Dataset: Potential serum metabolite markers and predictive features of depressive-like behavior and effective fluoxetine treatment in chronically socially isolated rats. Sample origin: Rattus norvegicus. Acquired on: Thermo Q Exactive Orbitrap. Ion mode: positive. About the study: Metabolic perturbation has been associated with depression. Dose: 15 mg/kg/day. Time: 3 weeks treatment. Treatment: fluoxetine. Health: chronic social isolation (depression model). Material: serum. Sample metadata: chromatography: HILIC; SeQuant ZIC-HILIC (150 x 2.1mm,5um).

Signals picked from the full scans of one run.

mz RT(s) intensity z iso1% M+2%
343.2945 480 8.2e5 1 18 -
267.1696 480 5.9e5 - - -
638.3278 480 3.9e5 - - -
67.0417 480 3.2e5 - - -
196.0966 480 2.1e5 - - -
288.1796 480 1.5e5 - - -
61.0285 480 1.3e5 - - -
129.1384 480 1.3e5 - - -
83.0461 480 8.8e4 - - -
139.0863 480 6.1e4 - - -
82.0525 480 6.0e4 - - -
153.0105 480 5.1e4 - - -
199.1801 480 4.4e4 - - -
146.1172 484 1.6e6 - - -
468.3075 484 1.5e6 - - -
601.3333 484 1.3e6 - - -
583.3227 484 1.3e6 - - -
114.0660 484 3.8e5 - - -
618.3596 484 3.4e5 - - -
138.0547 484 3.2e5 - - -
171.1124 484 2.8e5 - - -
100.1119 484 2.5e5 - - -
83.0520 484 2.1e5 - - -
141.1131 484 2.0e5 - - -
131.5333 484 1.4e5 - - -
500.2748 484 1.2e5 - - -
133.0315 484 8.0e4 - - -
144.9819 487 1.5e6 - - -
154.9899 487 4.9e5 - - -
452.2759 487 4.3e5 - - -
174.1258 487 3.9e5 - - -
162.0547 487 3.7e5 - - -
79.0289 487 3.5e5 - - -
224.0112 487 2.9e5 - - -
155.1176 487 2.7e5 - - -
492.3438 487 2.4e5 - - -
161.1069 487 1.5e5 - - -
110.5215 487 1.2e5 - - -
119.0894 487 1.1e5 - - -
92.1100 487 7.5e4 - - -
79.0415 487 6.9e4 - - -
84.0572 490 1.3e6 - - -
792.5878 494 9.0e5 - - -
83.0518 494 2.1e5 - - -
93.0671 494 1.7e5 - - -
83.0406 494 1.0e5 - - -
796.6178 497 1.1e6 1 48 -
83.0673 497 2.2e5 - - -
814.6271 501 1.4e6 - - -
800.6139 501 1.4e6 - - -
822.5616 501 9.5e5 1 49 -
770.5639 501 3.9e5 - - -
184.0726 501 3.3e5 - - -
184.0646 501 1.8e5 - - -
60.0802 504 8.9e4 - - -
522.2809 507 1.6e6 - - -
800.5758 507 1.3e6 1 45 -
720.5511 507 1.2e6 1 45 -
744.5872 507 7.7e5 1 51 -
524.2977 507 5.0e5 - - -
526.3123 507 3.3e5 1 37 -
91.9493 507 3.3e5 - - -
719.5744 507 1.7e5 - - -
791.6292 507 1.7e5 - - -
776.6082 507 1.4e5 - - -
60.0445 510 1.4e6 - - -
84.0806 510 1.1e6 - - -
838.5565 510 3.9e5 - - -
138.9948 510 2.6e5 - - -
814.5563 514 8.1e5 1 54 -
858.5820 514 7.1e5 1 53 -
842.5865 514 5.9e5 - - -
145.0491 514 5.6e5 - - -
854.5503 514 4.2e5 - - -
856.5653 514 3.7e5 - - -
796.5450 514 1.7e5 - - -
83.0804 514 1.3e5 - - -
132.0943 517 1.6e6 - - -
132.0928 517 1.2e6 - - -
830.5509 517 1.1e6 1 47 -
148.1327 517 1.0e6 - - -
120.0441 517 9.9e5 - - -
83.0578 517 9.0e5 - - -
132.1171 517 7.9e5 - - -
132.1417 517 7.5e5 - - -
132.0916 517 7.4e5 - - -
87.0933 517 6.1e5 - - -
75.0309 517 3.4e5 - - -
273.0524 517 3.3e5 - - -
874.5750 517 2.4e5 - - -
130.5330 517 1.7e5 - - -
131.5332 517 1.4e5 - - -
130.0971 520 1.6e6 - - -
132.1135 520 7.2e5 - - -
132.1247 520 3.2e5 - - -
179.0619 520 1.5e5 - - -
805.6191 523 1.3e6 - - -
110.0198 523 1.1e6 - - -
125.0149 523 4.9e5 - - -
69.0447 523 4.3e5 - - -
209.0538 523 1.7e5 - - -
120.0554 523 1.3e5 - - -
109.0222 523 1.1e5 - - -
229.1542 527 2.4e5 - - -
225.0865 527 1.1e5 - - -
809.6499 530 1.5e6 1 57 -
173.1281 530 1.3e6 - - -
82.0650 530 1.1e6 - - -
80.0493 530 1.1e6 - - -
86.0991 530 1.0e6 - - -
784.6385 530 7.5e5 - - -
827.6978 530 5.9e5 - - -
829.7119 530 4.7e5 1 65 -
91.1066 530 4.1e5 - - -
841.7117 530 2.4e5 - - -
79.0414 530 1.7e5 - - -
127.0121 530 1.5e5 - - -
729.5886 533 1.4e6 - - -
759.6343 533 9.6e5 - - -
757.6195 533 6.3e5 - - -
200.1276 537 3.0e5 - - -
168.0384 537 9.7e4 - - -
139.9878 537 7.1e4 - - -
130.0854 540 1.3e6 - - -
166.0414 540 4.4e5 - - -
83.0686 540 1.8e5 - - -
66.0338 540 1.4e5 - - -
240.1053 540 1.1e5 - - -
606.4475 543 1.7e6 - - -
506.3600 543 1.1e6 - - -
578.4159 543 9.4e5 - - -
90.0911 543 6.4e5 - - -
124.9995 543 2.9e5 - - -
140.0104 543 2.4e5 - - -
98.9839 543 1.7e5 - - -
554.3916 547 9.8e5 - - -
136.0829 547 9.4e5 - - -
542.3233 547 7.7e5 1 34 -
131.0908 547 6.5e5 - - -
130.5869 550 4.1e5 - - -
104.1031 550 2.7e5 - - -
71.0723 550 1.4e5 - - -
124.0831 553 1.6e6 - - -
496.3881 553 1.3e6 - - -
508.3389 553 1.2e6 1 33 -
155.0683 553 6.9e5 - - -
478.3291 553 5.7e5 - - -
179.1175 553 5.6e5 - - -
502.3282 553 4.8e5 - - -
103.0864 553 4.4e5 - - -
130.3338 553 2.0e5 - - -
71.0711 553 1.6e5 - - -
102.0547 557 7.8e5 - - -
124.3339 557 4.6e5 - - -
71.0706 557 9.8e4 - - -
480.3076 560 1.1e6 - - -
538.4210 560 5.0e5 - - -
584.3331 560 4.5e5 - - -
342.3357 560 3.8e5 - - -
141.1128 560 3.8e5 - - -
506.3595 563 1.4e6 - - -
204.1225 563 1.2e6 - - -
380.2549 563 6.6e5 - - -
202.1182 563 5.9e5 - - -
88.0755 563 3.0e5 - - -
382.2703 563 2.2e5 - - -
83.0687 563 1.7e5 - - -
512.3335 566 1.4e6 1 29 -
141.1132 566 1.3e6 - - -
468.3431 566 9.8e5 - - -
120.1017 566 9.4e5 - - -
123.0852 566 3.6e5 - - -
111.0551 566 2.9e5 - - -
223.1070 566 2.6e5 - - -
130.1588 566 2.3e5 - - -
279.1330 566 2.0e5 - - -
538.3484 566 1.7e5 - - -
102.1275 566 1.5e5 - - -
184.9327 566 1.3e5 - - -
817.7030 566 1.2e5 - - -
168.0650 570 1.2e6 - - -
266.0738 570 1.1e6 - - -
576.3275 570 3.0e5 - - -
142.0859 570 2.1e5 - - -
810.5959 570 1.7e5 - - -
510.3180 570 1.1e5 - - -
74.0598 573 5.8e5 - - -
144.0649 573 5.4e5 - - -
85.0282 573 4.9e5 - - -
443.2597 573 4.2e5 - - -
60.0807 573 3.9e5 - - -
221.0916 573 2.5e5 - - -
96.0635 573 2.5e5 - - -
88.0503 573 2.4e5 - - -
60.0803 573 1.6e5 - - -
546.2812 573 1.0e5 - - -
123.0963 576 1.1e6 - - -
80.0493 576 7.5e5 - - -
145.0491 576 3.9e5 - - -
290.1226 576 2.6e5 - - -
758.5661 576 2.1e5 1 61 -
782.5657 576 1.5e5 - - -
829.7142 576 9.2e4 - - -
76.0755 579 1.6e6 - - -
276.1433 579 1.4e6 1 9 -
180.0862 579 1.3e6 - - -
213.9823 579 1.1e6 - - -
378.1592 579 8.7e5 - - -
64.0158 579 8.1e5 - - -
172.9560 579 8.0e5 - - -
105.0421 579 5.1e5 - - -
114.0912 579 4.4e5 - - -
328.1379 579 4.4e5 - - -
126.0660 579 4.3e5 - - -
245.1487 579 3.3e5 - - -
357.1055 579 3.3e5 - - -
203.0521 579 3.2e5 - - -
127.0386 579 2.9e5 - - -
359.1024 579 2.6e5 - - -
83.0659 579 1.6e5 - - -
367.1491 579 1.6e5 - - -
222.1133 579 1.5e5 - - -
97.0281 579 1.3e5 - - -
297.1435 579 1.3e5 - - -
109.0281 579 1.2e5 - - -
85.0839 579 7.6e4 - - -
106.0523 579 6.5e4 - - -
98.0956 582 7.8e5 - - -
104.0704 582 7.0e5 - - -
60.0557 582 4.9e5 - - -
112.1118 582 3.3e5 - - -
83.0580 585 7.5e5 - - -
143.0811 585 4.9e5 - - -
158.1406 585 4.7e5 - - -
140.1067 585 3.5e5 - - -
315.1107 585 2.3e5 - - -
66.0338 585 1.7e5 - - -
84.0572 589 9.0e5 - - -
413.1365 589 6.9e5 - - -
245.1601 589 4.2e5 - - -
102.0660 589 3.8e5 - - -
94.0524 589 3.3e5 - - -
79.4501 589 1.8e5 - - -
232.0431 589 1.5e5 - - -
874.0715 592 3.1e5 - - -
605.0587 592 2.7e5 - - -
823.0637 592 1.5e5 - - -
126.0371 592 8.4e4 - - -
118.0641 595 4.2e5 - - -
339.0470 595 1.4e5 - - -
714.0626 598 1.4e6 - - -
551.0599 598 6.9e5 - - -
876.0673 598 2.1e5 - - -
557.0507 598 1.9e5 - - -
174.0845 602 1.6e6 - - -
177.0431 602 1.6e6 - - -
712.0654 602 1.3e6 - - -
121.0642 602 1.3e6 - - -
552.0585 602 1.0e6 - - -
91.0540 602 1.0e6 - - -
553.0574 602 9.1e5 - - -
342.0432 602 9.1e5 - - -
554.0554 602 8.5e5 1 42 -
721.0526 602 8.2e5 - - -
716.0587 602 7.8e5 - - -
285.0459 602 6.8e5 - - -
88.0634 602 5.6e5 - - -
283.0489 602 5.5e5 - - -
156.0737 602 4.7e5 - - -
164.0700 602 4.4e5 - - -
550.0613 602 4.1e5 - - -
872.0727 602 4.0e5 1 85 -
144.0811 602 3.9e5 - - -
160.0752 602 3.6e5 - - -
71.0370 602 3.5e5 - - -
497.0556 602 2.9e5 - - -
344.0402 602 2.4e5 - - -
819.0688 602 2.3e5 - - -
289.0398 602 2.1e5 - - -
418.5507 602 1.6e5 - - -
79.6720 602 1.3e5 - - -
130.0674 605 1.4e6 - - -
236.1617 605 1.4e6 - - -
74.0963 605 8.7e5 - - -
127.0753 605 5.9e5 - - -
275.1957 605 5.4e5 - - -
295.1280 605 5.1e5 - - -
95.0489 605 4.3e5 - - -
85.0282 605 3.5e5 - - -
180.0861 608 1.4e6 - - -
79.0415 608 1.1e5 - - -
273.1202 611 7.4e5 - - -
283.1618 611 3.0e5 - - -
84.9110 614 1.6e6 - - -
157.0968 614 4.5e5 - - -
68.0495 614 2.9e5 - - -
257.0208 614 2.8e5 - - -
174.1120 614 2.7e5 - - -
486.1951 614 9.6e4 - - -
86.9084 617 1.1e6 - - -
496.3385 617 7.6e5 - - -
116.0605 617 5.0e5 - - -
158.0807 617 4.7e5 - - -
79.0289 617 4.3e5 - - -
312.1099 617 1.8e5 - - -
344.0965 617 1.6e5 - - -
815.6970 617 1.5e5 - - -
98.0599 617 1.4e5 - - -
216.1226 617 1.2e5 - - -
521.3415 617 9.9e4 - - -
456.1852 621 9.2e5 1 18 -
182.9847 621 6.8e5 - - -
148.0965 621 4.4e5 - - -
203.1497 621 2.9e5 - - -
212.0945 621 2.8e5 - - -
178.1374 621 2.1e5 - - -
138.9949 621 1.8e5 - - -
522.3540 621 1.6e5 - - -
758.5661 621 1.5e5 - - -
101.0789 621 1.4e5 - - -
120.0554 621 1.3e5 - - -
525.3724 621 1.2e5 - - -
297.1435 621 1.2e5 - - -
545.3415 621 1.2e5 - - -
195.1223 621 1.2e5 - - -
782.5655 621 6.5e4 - - -
85.0605 621 5.4e4 - - -
178.0858 624 1.1e6 - - -
245.1489 624 8.8e5 1 16 -
125.9374 624 6.9e5 - - -
132.0653 624 5.8e5 - - -
144.9818 624 4.8e5 - - -
123.0550 624 3.8e5 - - -
88.0391 624 2.9e5 - - -
127.9349 624 2.3e5 - - -
204.1225 624 1.9e5 - - -
262.1277 624 1.0e5 - - -
84.0442 624 8.1e4 - - -
204.1338 624 5.7e4 - - -
180.0214 624 5.3e4 - - -
222.1135 624 4.9e4 - - -
62.0602 627 9.1e5 - - -
176.0102 627 2.3e5 - - -
194.1171 627 2.2e5 - - -
280.1382 627 1.8e5 - - -
142.1165 627 1.1e5 - - -
134.0809 631 6.0e5 - - -
196.0731 631 4.6e5 - - -
191.9820 631 1.2e5 - - -
85.0840 631 7.0e4 - - -
535.2979 631 3.3e4 - - -
112.8955 634 1.5e6 - - -
114.8924 634 4.1e5 - - -
179.9820 634 3.2e5 - - -
259.0919 634 1.9e5 - - -
116.8907 634 9.5e4 - - -
284.8132 634 8.5e4 - - -
558.2939 634 7.9e4 - - -
214.9538 634 7.6e4 - - -
335.0034 634 7.2e4 - - -
198.8542 634 6.8e4 - - -
128.1067 634 6.5e4 - - -
139.9144 634 6.0e4 - - -
356.3511 634 3.7e4 - - -
242.1021 634 3.5e4 - - -
176.1132 634 3.0e4 - - -
315.1558 634 2.3e4 - - -
794.6132 637 1.6e6 - - -
294.8424 637 1.3e6 - - -
796.6115 637 1.2e6 - - -
166.9504 637 9.6e5 - - -
546.7262 637 8.9e5 - - -
878.5744 637 8.3e5 - - -
462.7649 637 8.0e5 - - -
880.5726 637 6.5e5 - - -
630.6879 637 6.0e5 - - -
280.8176 637 6.0e5 - - -
304.8620 637 5.3e5 - - -
210.8816 637 4.7e5 - - -
714.6485 637 4.6e5 - - -
378.8035 637 4.4e5 - - -
282.8152 637 3.8e5 - - -
220.9010 637 3.7e5 - - -
126.9205 637 3.4e5 - - -
136.9399 637 3.1e5 - - -
472.7844 637 2.8e5 - - -
556.7456 637 2.7e5 - - -
334.8725 637 2.6e5 - - -
448.7401 637 2.4e5 - - -
388.8232 637 2.4e5 - - -
80.9866 637 2.2e5 - - -
532.7016 637 2.0e5 - - -
190.9116 637 2.0e5 - - -
358.8335 637 1.9e5 - - -
450.7375 637 1.8e5 - - -
534.6992 637 1.8e5 - - -
442.7950 637 1.7e5 - - -
502.7947 637 1.7e5 - - -
364.7789 637 1.7e5 - - -
168.9485 637 1.6e5 - - -
